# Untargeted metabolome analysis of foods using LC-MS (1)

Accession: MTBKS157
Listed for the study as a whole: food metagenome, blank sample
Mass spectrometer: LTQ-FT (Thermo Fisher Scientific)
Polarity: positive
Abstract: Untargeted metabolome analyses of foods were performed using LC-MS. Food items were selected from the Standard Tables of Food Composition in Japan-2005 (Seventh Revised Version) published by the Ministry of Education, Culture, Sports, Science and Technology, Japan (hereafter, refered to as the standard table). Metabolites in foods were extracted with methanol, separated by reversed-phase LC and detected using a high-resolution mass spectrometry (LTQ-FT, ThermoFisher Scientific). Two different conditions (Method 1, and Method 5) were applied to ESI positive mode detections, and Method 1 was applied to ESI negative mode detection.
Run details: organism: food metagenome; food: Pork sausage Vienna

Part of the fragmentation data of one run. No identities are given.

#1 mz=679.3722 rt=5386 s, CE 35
340.267 100
341.354 24

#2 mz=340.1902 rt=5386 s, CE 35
227.101 100
255.115 89
256.137 64
179.090 58
228.094 56
112.016 41
218.184 26
161.001 21
180.159 15
219.220 13
197.037 12
323.282 9
237.149 8
112.998 8
130.931 8
162.046 7
138.121 7
229.141 7

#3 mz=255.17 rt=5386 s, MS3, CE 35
227.127 100
237.095 74
197.109 31
198.942 25
224.990 24
207.071 20
169.104 17
212.943 12
240.235 5
221.999 4

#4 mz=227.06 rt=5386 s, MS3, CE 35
197.006 100
169.006 34
184.953 28
199.017 18
211.982 10
134.995 9
179.100 8
105.100 4

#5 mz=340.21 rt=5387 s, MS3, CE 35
255.140 100
227.129 81
179.183 47
161.048 24
218.202 23
111.912 17
178.576 15
197.249 9
130.802 8
213.035 8
225.043 8
229.169 7
137.958 6
199.215 5
187.087 5
237.197 5

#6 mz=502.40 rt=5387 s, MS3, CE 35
443.317 100

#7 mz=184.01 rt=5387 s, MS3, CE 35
85.930 100
125.027 71
60.037 26
71.076 25
122.851 9

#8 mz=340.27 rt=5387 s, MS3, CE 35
255.179 100
227.116 37
112.011 30
213.201 21
237.137 13
163.994 12
180.127 10
179.130 10
161.006 8
310.299 8
140.287 5
218.023 5
224.879 5
162.061 5

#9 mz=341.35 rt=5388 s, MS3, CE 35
228.083 100
256.241 35
132.208 34
227.032 24
255.196 22
162.166 20
179.886 19
103.046 17
173.126 16
179.046 13
112.785 12
219.200 9
111.820 8
178.096 7
134.954 6
198.888 5
212.963 5
229.116 5

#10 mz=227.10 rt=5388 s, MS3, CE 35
197.091 100
185.079 16
168.954 15
199.081 12
135.045 11

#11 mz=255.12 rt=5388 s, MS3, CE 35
237.030 100
227.073 76
197.055 38
238.302 27
213.085 23
207.338 16
208.252 14
209.300 11
242.911 8
179.326 7
174.949 6
211.225 6
148.928 6
189.100 6
222.923 4
173.172 4

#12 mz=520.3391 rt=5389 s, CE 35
502.423 100
184.012 15

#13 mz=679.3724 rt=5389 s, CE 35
341.207 100
342.317 70
340.239 64
664.617 5

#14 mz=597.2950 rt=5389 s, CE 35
312.265 100
286.199 87
512.229 77
227.046 28
484.297 12
427.151 10
201.091 10
494.386 6

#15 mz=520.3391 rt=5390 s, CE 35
503.506 100
502.396 94
184.050 25

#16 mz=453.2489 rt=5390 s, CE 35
340.249 100

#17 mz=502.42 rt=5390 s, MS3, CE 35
443.248 100

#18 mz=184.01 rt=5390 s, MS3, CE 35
86.024 100
124.916 74
166.108 15
59.917 8
70.829 8

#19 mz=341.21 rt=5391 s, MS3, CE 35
228.210 100
179.817 33
176.263 11
255.137 9

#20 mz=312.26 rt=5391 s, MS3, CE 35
227.143 100
112.098 8

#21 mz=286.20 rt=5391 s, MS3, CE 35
200.989 100

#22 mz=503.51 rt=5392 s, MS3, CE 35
444.393 100
443.357 8

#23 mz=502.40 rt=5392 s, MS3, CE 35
443.385 100
444.314 41

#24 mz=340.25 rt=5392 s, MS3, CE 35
227.222 100
255.091 83
179.134 37
112.020 30
161.055 30
218.244 25
237.171 15
131.092 10
197.153 9
213.083 8
229.075 8
225.160 7
199.057 5
138.104 5
169.108 4
312.085 4

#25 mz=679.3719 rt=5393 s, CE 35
341.270 100
340.283 71
342.341 55
663.438 27
489.308 10
485.936 8
337.339 7
256.229 4

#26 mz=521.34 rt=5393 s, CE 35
502.450 100
503.439 68
184.002 22

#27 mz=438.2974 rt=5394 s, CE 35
420.377 100
266.320 5

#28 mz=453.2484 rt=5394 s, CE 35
340.265 100

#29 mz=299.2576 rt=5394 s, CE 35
263.256 100
281.179 62
245.176 22
211.159 11
286.273 11
197.103 11
185.115 9
170.959 6
199.082 6
183.115 6
225.130 5
221.239 4

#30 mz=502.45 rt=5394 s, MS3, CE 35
443.307 100
444.369 15

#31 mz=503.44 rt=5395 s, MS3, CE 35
444.338 100
443.405 15

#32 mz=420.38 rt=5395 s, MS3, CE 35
266.274 100

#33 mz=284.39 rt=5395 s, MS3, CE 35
266.300 100
240.298 15
112.802 5

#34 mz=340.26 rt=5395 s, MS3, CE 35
255.112 100
227.017 78
179.043 27
111.931 25
160.975 18
218.151 15
137.960 11
237.246 10
213.217 9
229.179 7
134.901 5
199.008 4
197.027 4
103.069 4

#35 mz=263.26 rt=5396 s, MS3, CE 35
245.299 100
149.151 12
163.212 11
161.072 9
108.981 7
179.199 6
189.105 5
174.958 4

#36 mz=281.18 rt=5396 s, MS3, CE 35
263.214 100
245.180 44
225.233 12
197.005 9
168.829 6
184.984 6

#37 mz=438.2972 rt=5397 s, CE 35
420.330 100
284.333 29
266.311 4

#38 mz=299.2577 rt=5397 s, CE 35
263.259 100
281.125 56
245.192 19
211.142 8
225.063 7
286.191 7
185.079 6
197.127 6
239.072 5
183.114 4
171.079 4

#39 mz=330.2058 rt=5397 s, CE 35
300.229 100
208.183 45
241.035 41
135.034 36
229.097 21
259.110 16
211.139 7
201.073 5
177.174 5
175.090 5
145.082 4

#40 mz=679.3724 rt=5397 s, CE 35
341.244 100
340.225 48
342.302 39
663.640 11
513.194 7
517.498 6
197.159 6
597.304 5
662.451 4
462.073 4

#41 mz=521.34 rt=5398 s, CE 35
502.411 100
503.432 44
183.970 18

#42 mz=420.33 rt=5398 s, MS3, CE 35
266.292 100

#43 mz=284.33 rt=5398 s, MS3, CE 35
266.322 100
240.211 19

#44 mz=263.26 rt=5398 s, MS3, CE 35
245.194 100
175.148 6
165.089 5
161.089 5
176.957 5

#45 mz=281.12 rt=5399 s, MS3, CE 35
263.189 100
245.382 20
167.155 9
225.018 6
137.244 4

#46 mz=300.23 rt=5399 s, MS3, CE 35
229.181 100
211.171 75
154.249 33
168.129 31
182.995 25
201.485 20
187.181 12
140.043 6

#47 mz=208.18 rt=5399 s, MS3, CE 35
97.994 100
69.960 37
72.012 16
124.244 11

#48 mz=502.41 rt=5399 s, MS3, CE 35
443.271 100
444.340 17

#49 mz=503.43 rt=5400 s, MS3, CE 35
444.364 100
443.581 26

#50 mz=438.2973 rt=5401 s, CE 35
420.326 100
284.305 29
266.310 6

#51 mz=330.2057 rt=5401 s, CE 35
300.273 100
208.191 63
134.986 48
241.182 47
259.231 23
229.106 22
312.314 16
211.068 9
154.142 6
231.238 6
168.153 5
298.161 5
145.109 4

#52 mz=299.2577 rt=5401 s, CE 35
263.229 100
281.088 58
245.179 19
197.138 8
211.068 7
183.073 7
185.180 7
225.184 6
179.081 4
199.022 4

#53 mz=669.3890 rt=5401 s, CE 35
340.247 100
330.282 24

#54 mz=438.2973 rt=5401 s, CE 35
420.400 100
421.336 76
284.315 26

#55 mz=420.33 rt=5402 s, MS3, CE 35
266.290 100

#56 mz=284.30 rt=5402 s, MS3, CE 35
266.323 100

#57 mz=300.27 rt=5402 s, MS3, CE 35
211.124 100
229.231 63
168.024 41
203.199 32
282.505 18
114.842 11
132.946 6
138.276 5

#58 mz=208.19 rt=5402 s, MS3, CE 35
98.065 100
71.835 70
140.184 18
69.974 11

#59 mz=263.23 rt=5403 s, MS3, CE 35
245.216 100
189.163 6
175.078 6
164.998 6

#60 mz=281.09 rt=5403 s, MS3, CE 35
263.135 100
245.217 17

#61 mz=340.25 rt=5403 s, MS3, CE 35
255.013 100
227.053 88
179.072 56
112.049 42
237.145 31
224.919 23
160.986 17
164.100 17
229.026 16
218.280 15
198.993 14
134.927 13
212.900 11
187.044 8
310.425 5
207.261 5
256.954 5
175.210 4

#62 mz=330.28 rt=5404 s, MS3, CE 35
153.973 100

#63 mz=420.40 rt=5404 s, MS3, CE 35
266.295 100
267.376 6

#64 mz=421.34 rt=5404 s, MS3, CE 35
267.274 100
266.333 23

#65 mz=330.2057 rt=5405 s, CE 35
300.278 100
208.138 61
135.046 52
241.220 40
259.087 18
211.166 17
229.180 11
176.963 7
154.164 7
175.116 6
159.087 6
243.122 5
215.088 5

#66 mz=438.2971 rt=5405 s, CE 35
420.384 100
421.325 75
284.338 28

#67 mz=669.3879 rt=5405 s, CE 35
340.297 100
330.216 21

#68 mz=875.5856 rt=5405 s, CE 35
438.329 100
420.404 11

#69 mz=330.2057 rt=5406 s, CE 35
301.302 100
300.229 76
134.972 53
208.173 43
241.167 40
209.150 38
136.034 29
259.092 27
242.145 26
260.228 25
230.037 15
229.196 14
211.209 9
212.165 9
243.228 9
154.120 8
232.273 8
177.058 7

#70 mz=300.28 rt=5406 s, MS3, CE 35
229.061 100
211.302 33
154.018 26
168.022 23
187.027 14
147.014 10
140.124 10

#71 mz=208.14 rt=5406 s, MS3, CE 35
97.973 100
70.056 33
71.827 14
123.874 10

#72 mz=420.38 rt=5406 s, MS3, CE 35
266.301 100
267.402 5

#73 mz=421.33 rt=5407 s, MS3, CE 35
267.332 100
266.519 34

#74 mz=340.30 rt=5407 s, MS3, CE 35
255.200 100
179.097 49
218.035 34
227.157 31
111.900 23
160.931 18
237.220 16
137.714 11
197.155 9
213.083 6
157.065 5
229.395 4
